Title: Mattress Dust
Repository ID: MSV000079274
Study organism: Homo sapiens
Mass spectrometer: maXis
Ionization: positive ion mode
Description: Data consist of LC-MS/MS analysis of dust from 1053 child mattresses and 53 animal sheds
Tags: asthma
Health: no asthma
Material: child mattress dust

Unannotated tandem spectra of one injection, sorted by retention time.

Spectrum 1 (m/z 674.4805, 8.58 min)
strong (>30%): 674.479
medium (5-30%): 283.260

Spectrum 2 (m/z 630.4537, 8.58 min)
strong (>30%): 630.452
weak (<5%): 629.400 630.359

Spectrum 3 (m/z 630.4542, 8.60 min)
strong (>30%): 630.455
medium (5-30%): 284.289

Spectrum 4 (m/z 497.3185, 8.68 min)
strong (>30%): 497.317
medium (5-30%): 177.113

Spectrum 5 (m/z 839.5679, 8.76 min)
strong (>30%): 839.568

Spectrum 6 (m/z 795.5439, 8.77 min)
strong (>30%): 795.544
medium (5-30%): 425.217
weak (<5%): 426.215

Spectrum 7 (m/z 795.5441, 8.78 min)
strong (>30%): 795.542
weak (<5%): 425.211 426.224

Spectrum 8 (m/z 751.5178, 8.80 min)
strong (>30%): 751.516

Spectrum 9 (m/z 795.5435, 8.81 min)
strong (>30%): 795.542
weak (<5%): 408.307

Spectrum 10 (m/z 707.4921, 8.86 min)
strong (>30%): 707.490

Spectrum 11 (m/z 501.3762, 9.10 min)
strong (>30%): 501.376
medium (5-30%): 177.114

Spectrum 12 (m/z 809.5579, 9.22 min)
strong (>30%): 809.557

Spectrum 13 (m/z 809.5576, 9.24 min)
strong (>30%): 809.556
weak (<5%): 311.297

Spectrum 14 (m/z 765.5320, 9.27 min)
strong (>30%): 765.532

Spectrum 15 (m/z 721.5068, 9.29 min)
strong (>30%): 721.506

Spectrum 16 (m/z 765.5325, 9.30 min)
strong (>30%): 765.531
weak (<5%): 311.299

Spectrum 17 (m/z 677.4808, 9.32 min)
strong (>30%): 677.481

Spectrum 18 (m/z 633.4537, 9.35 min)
strong (>30%): 633.454

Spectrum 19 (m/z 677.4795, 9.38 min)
strong (>30%): 677.478

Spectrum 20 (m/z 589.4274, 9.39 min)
strong (>30%): 589.428
weak (<5%): 411.362

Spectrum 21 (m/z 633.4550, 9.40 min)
strong (>30%): 633.455

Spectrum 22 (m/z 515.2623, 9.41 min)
strong (>30%): 515.261
medium (5-30%): 142.939 435.301
weak (<5%): 395.315

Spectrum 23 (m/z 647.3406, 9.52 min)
strong (>30%): 647.342
medium (5-30%): 527.392

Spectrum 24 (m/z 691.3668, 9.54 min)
strong (>30%): 691.365
weak (<5%): 571.410 572.418

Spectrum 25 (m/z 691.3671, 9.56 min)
strong (>30%): 691.366
medium (5-30%): 691.497

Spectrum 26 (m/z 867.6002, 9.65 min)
strong (>30%): 867.597

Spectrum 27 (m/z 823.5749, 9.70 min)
strong (>30%): 823.575
weak (<5%): 133.086

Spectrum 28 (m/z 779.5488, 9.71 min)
strong (>30%): 779.547
medium (5-30%): 184.074

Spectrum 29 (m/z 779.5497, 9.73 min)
strong (>30%): 779.548
medium (5-30%): 184.074

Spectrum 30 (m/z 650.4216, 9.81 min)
strong (>30%): 647.470 648.472 650.421
medium (5-30%): 166.090
weak (<5%): 377.208
